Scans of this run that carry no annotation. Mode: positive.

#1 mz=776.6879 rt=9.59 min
<pre>
88.1124,0.081
184.0711,0.038
264.2668,0.059
477.3972,0.033
479.4028,0.037
537.4912,0.033
591.3563,0.094
716.4673,0.035
758.7367,0.215
776.6838,1.000
</pre>

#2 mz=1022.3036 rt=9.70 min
<pre>
59.0627,0.026
184.0725,0.011
693.4730,0.057
694.5026,0.022
821.6799,0.013
927.4197,0.017
937.6606,0.017
962.1707,0.008
1005.5519,0.017
1022.3032,1.000
</pre>

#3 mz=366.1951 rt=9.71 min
<pre>
88.1139,0.666
201.0439,0.116
203.0503,0.020
265.1474,0.040
279.0933,1.000
283.1778,0.024
284.2928,0.030
296.9094,0.024
331.1527,0.045
366.1977,0.264
</pre>

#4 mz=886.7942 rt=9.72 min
<pre>
88.1136,0.054
575.5018,1.000
577.5162,0.060
601.5176,0.057
602.5201,0.022
603.5305,0.032
613.4739,0.033
869.7192,0.215
</pre>

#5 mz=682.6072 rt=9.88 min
<pre>
135.1144,0.039
297.2407,0.037
367.3349,0.183
369.3508,1.000
385.3484,0.129
552.3110,0.037
647.5776,0.048
665.4578,0.116
665.5775,0.074
682.6074,0.661
</pre>

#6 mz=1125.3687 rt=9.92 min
<pre>
88.1117,0.151
184.0822,0.022
229.9549,0.020
649.5239,0.123
899.7517,0.019
924.7128,0.029
949.7170,0.066
949.7392,0.050
951.7020,0.060
1125.3771,1.000
</pre>

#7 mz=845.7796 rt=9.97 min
<pre>
546.4578,0.340
547.4701,0.595
548.4734,1.000
550.4896,0.656
572.4748,0.575
574.4893,0.546
576.5040,0.308
599.5005,0.325
600.5052,0.790
828.7119,0.838
</pre>

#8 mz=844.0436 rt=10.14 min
<pre>
88.1161,0.669
184.0742,1.000
543.4398,0.132
</pre>

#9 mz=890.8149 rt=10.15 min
<pre>
88.1135,0.206
547.4678,0.016
549.4842,0.023
573.4856,0.022
575.4995,0.038
577.5182,0.058
579.5365,0.017
601.5160,0.026
872.8517,0.013
890.8082,1.000
</pre>

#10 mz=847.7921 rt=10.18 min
<pre>
548.4754,0.371
549.4876,0.436
550.4908,0.729
552.5077,0.339
573.4874,0.563
574.4905,1.000
575.5025,0.359
576.5060,0.710
602.5228,0.380
830.7322,0.327
</pre>

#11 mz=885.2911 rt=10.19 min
<pre>
563.4994,0.082
564.5067,0.032
575.5004,0.046
580.8261,0.364
581.8330,0.220
612.8865,0.196
613.8907,0.106
625.5186,0.044
867.7432,0.036
885.2882,1.000
</pre>

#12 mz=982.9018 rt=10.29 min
<pre>
88.1133,0.070
100.1136,0.059
102.1286,1.000
965.7331,0.044
</pre>

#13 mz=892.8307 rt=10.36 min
<pre>
88.1132,0.128
323.1006,0.014
547.4817,0.020
575.3789,0.024
576.4971,0.024
577.5227,0.023
827.6678,0.060
857.7173,0.052
874.8475,0.014
892.8209,1.000
</pre>

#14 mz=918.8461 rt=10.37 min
<pre>
88.1138,0.336
612.8842,0.077
613.8898,1.000
614.8946,0.172
918.8442,0.809
</pre>

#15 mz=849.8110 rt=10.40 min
<pre>
548.4750,0.048
549.4875,0.085
550.4924,0.156
551.5037,0.342
552.5067,0.589
575.5027,0.556
576.5062,1.000
577.5192,0.086
578.5214,0.174
604.5383,0.066
</pre>

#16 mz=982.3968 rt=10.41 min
<pre>
88.1134,0.166
89.1178,0.006
100.1158,0.011
601.5120,0.008
602.5203,0.013
603.5403,0.005
924.2759,0.006
982.3900,1.000
</pre>

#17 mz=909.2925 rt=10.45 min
<pre>
599.5016,0.096
601.5116,0.110
603.5306,0.110
604.8330,0.136
605.8358,0.136
606.8394,0.126
607.8547,0.088
608.8568,0.094
609.8610,0.097
909.2899,1.000
</pre>

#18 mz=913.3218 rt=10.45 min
<pre>
591.5344,0.053
607.8474,0.017
608.8595,0.215
609.8622,0.205
610.8721,0.201
611.8779,0.139
612.8834,0.085
613.8879,0.033
625.5204,0.018
913.3207,1.000
</pre>

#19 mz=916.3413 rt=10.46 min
<pre>
610.8720,0.048
611.8792,0.447
612.8858,0.409
613.8901,0.207
614.8936,0.017
916.3382,1.000
</pre>

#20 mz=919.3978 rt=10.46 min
<pre>
612.8815,0.049
613.8903,0.569
614.8945,1.000
615.8946,0.073
</pre>

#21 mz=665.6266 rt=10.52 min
<pre>
147.1161,0.022
161.1330,0.031
243.2083,0.020
367.3368,0.029
368.3377,0.035
369.3522,0.409
370.3551,1.000
648.5643,0.021
</pre>

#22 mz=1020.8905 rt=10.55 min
<pre>
88.1132,0.055
578.5184,0.063
579.5206,0.017
605.5514,0.017
881.7579,0.026
919.7565,0.021
943.7935,0.043
960.7504,0.109
1003.7275,0.086
1020.8878,1.000
</pre>

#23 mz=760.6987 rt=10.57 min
<pre>
88.0783,0.052
88.1130,0.732
184.0742,0.438
185.0797,0.051
496.3331,0.037
695.5771,0.018
760.6907,1.000
</pre>

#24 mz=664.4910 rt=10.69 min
<pre>
369.3506,1.000
495.2749,0.611
552.3358,0.476
563.4078,0.274
577.4079,0.472
577.4298,0.347
608.3882,0.571
629.5132,0.363
629.5243,0.399
629.5398,0.643
</pre>

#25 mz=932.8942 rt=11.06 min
<pre>
575.5023,0.680
577.5170,0.072
603.5331,0.655
605.5480,0.186
631.5646,0.637
633.5803,0.639
635.5957,1.000
659.5961,0.676
661.6111,0.072
915.8291,0.075
</pre>

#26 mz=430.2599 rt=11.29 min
<pre>
88.1137,1.000
102.1285,0.871
165.0894,0.348
166.0910,0.177
206.1287,0.098
262.9808,0.137
344.9829,0.195
370.3533,0.101
412.3557,0.125
413.3602,0.209
</pre>

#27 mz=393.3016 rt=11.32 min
<pre>
57.0721,0.050
71.0866,0.056
149.0234,1.000
150.0260,0.957
151.0282,0.591
167.0337,0.104
168.0365,0.134
169.0393,0.086
280.1650,0.078
281.1661,0.089
</pre>

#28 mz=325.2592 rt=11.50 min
<pre>
88.1134,1.000
208.1679,0.124
210.1645,0.075
223.1101,0.095
224.1391,0.067
238.1532,0.217
242.1869,0.156
264.9928,0.161
283.1657,0.073
325.2597,0.758
</pre>

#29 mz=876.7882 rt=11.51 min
<pre>
575.4987,0.027
576.5058,0.014
577.5187,0.373
578.5179,0.014
579.5306,0.045
602.5300,0.017
603.5328,0.250
859.7747,0.020
859.9067,0.009
876.7945,1.000
</pre>

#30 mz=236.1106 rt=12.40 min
<pre>
98.9769,0.095
102.1275,0.095
113.0587,0.097
158.0114,0.168
159.0649,1.000
194.0928,0.115
194.1274,0.070
201.1115,0.235
219.1232,0.210
236.1132,0.784
</pre>

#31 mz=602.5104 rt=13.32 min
<pre>
88.1132,1.000
133.0847,0.062
177.1120,0.048
212.1168,0.162
415.2511,0.066
416.2535,0.118
417.2581,0.151
441.3784,0.045
525.2180,0.054
542.2385,0.062
</pre>

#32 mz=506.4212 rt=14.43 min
<pre>
88.1132,0.312
102.1284,0.081
116.1437,1.000
471.2208,0.033
506.4192,0.670
</pre>

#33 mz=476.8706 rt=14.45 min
<pre>
263.0125,0.447
269.0294,0.351
356.9469,0.462
365.1058,0.468
391.9332,0.606
416.8949,0.562
416.9267,0.375
416.9861,1.000
440.8893,0.643
458.8594,0.590
</pre>

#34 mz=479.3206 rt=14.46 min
<pre>
88.1131,1.000
89.1161,0.227
</pre>

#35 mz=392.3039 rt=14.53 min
<pre>
57.0726,0.022
71.0871,0.041
113.1329,0.022
149.0234,1.000
150.0266,0.505
167.0339,0.128
168.0372,0.064
262.1519,0.022
279.1592,0.038
280.1627,0.074
</pre>

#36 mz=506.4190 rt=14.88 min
<pre>
88.1127,0.317
102.1276,0.071
116.1434,1.000
506.4203,0.605
</pre>

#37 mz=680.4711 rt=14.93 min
<pre>
439.2013,0.036
495.2649,0.198
551.3259,0.220
607.3892,0.313
663.4525,1.000
680.4702,0.426
</pre>

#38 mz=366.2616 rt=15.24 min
<pre>
88.1130,0.667
201.0466,0.097
203.0525,0.021
223.1073,0.022
279.0932,1.000
366.2625,0.224
</pre>

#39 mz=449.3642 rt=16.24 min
<pre>
59.0629,1.000
102.1290,0.034
350.3430,0.023
</pre>

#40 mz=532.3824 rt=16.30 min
<pre>
55.0204,0.026
115.0211,0.032
143.0156,0.267
161.0266,0.025
329.2148,0.331
403.2291,0.025
515.3588,0.090
515.4123,1.000
532.3846,0.394
</pre>

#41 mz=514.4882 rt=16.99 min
<pre>
88.1128,0.991
102.1280,0.049
133.0858,0.064
327.2011,0.051
328.2046,0.082
329.2067,0.108
413.2655,0.661
497.3769,0.076
497.3959,0.044
514.4807,1.000
</pre>

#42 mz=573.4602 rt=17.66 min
<pre>
59.0623,0.190
88.1140,0.013
412.3532,0.024
413.2684,0.016
415.2679,0.042
453.1823,0.048
513.1949,0.021
513.2445,0.029
556.4218,0.021
573.4635,1.000
</pre>

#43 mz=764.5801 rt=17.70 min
<pre>
88.1138,0.009
102.1278,0.102
413.2681,0.014
579.5326,0.122
582.8480,0.005
642.8210,0.005
762.2131,0.005
764.5732,1.000
</pre>

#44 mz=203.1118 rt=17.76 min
<pre>
82.9987,1.000
101.0087,0.746
101.9504,0.043
102.0917,0.047
102.1275,0.074
111.0043,0.046
143.0188,0.184
143.0551,1.000
161.0647,0.041
203.1125,0.373
</pre>

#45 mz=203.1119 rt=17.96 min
<pre>
82.9989,0.964
101.0089,0.787
102.0939,0.022
111.0047,0.033
125.0485,0.021
143.0208,0.131
143.0550,1.000
161.0685,0.056
203.1133,0.429
</pre>

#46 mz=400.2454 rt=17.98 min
<pre>
74.1000,0.030
88.0774,0.027
88.1130,1.000
257.9647,0.062
279.9328,0.042
313.1755,0.032
338.9638,0.061
338.9927,0.033
339.9701,0.240
382.3178,0.046
</pre>

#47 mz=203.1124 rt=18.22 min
<pre>
82.9987,1.000
101.0087,0.671
111.0033,0.027
143.0176,0.133
143.0550,0.905
161.0662,0.047
161.0912,0.024
161.9675,0.026
184.9989,0.022
203.1109,0.347
</pre>

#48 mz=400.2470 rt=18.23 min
<pre>
88.1128,1.000
216.9554,0.026
219.9282,0.021
220.9160,0.028
256.9634,0.131
257.9694,0.118
338.9634,0.128
339.9707,0.364
340.0175,0.022
400.2475,0.510
</pre>

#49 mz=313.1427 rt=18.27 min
<pre>
91.0548,0.803
121.0278,0.029
149.0235,1.000
165.1281,0.023
205.0847,0.277
239.0710,0.070
253.0480,0.046
294.9023,0.031
296.2061,0.058
313.1445,0.614
</pre>

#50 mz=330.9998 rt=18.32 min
<pre>
91.0560,0.502
98.9845,0.916
149.0232,0.619
150.0256,0.610
176.9890,0.439
206.0882,0.342
252.9966,0.484
312.9244,0.284
314.1477,1.000
331.0012,1.000
</pre>

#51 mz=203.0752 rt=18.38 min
<pre>
82.9990,1.000
101.0087,0.763
102.0931,0.027
111.0047,0.030
143.0191,0.124
143.0551,0.885
161.0653,0.047
186.1123,0.027
203.0753,0.073
</pre>

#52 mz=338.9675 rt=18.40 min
<pre>
98.9758,0.269
158.9958,0.443
159.0311,0.142
180.9764,0.085
219.0169,0.202
219.0537,0.176
219.0892,0.058
256.9644,0.544
279.0638,0.075
338.9675,1.000
</pre>

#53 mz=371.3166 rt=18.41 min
<pre>
59.0632,1.000
88.1139,0.424
111.0440,0.156
129.0533,0.513
147.0643,0.175
259.1884,0.257
267.0103,0.115
284.1610,0.171
354.3729,0.117
371.3113,0.661
</pre>

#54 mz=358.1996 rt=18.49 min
<pre>
88.1132,0.034
152.0617,0.031
229.0434,0.040
256.9648,0.129
313.1406,0.022
341.0930,1.000
358.2020,0.102
</pre>

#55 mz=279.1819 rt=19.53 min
<pre>
54.9882,0.024
88.1132,0.023
98.9761,1.000
149.0228,0.131
158.9946,0.027
159.0321,0.828
201.0458,0.109
219.0175,0.032
219.0548,0.215
219.0897,0.218
</pre>

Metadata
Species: Rattus norvegicus
Time: 14 week of age
Method: RP LC-QTOF
Strain: low capacity runner (LCR)
Material: plasma
Sex: Male
Treatment: untrained control
Study: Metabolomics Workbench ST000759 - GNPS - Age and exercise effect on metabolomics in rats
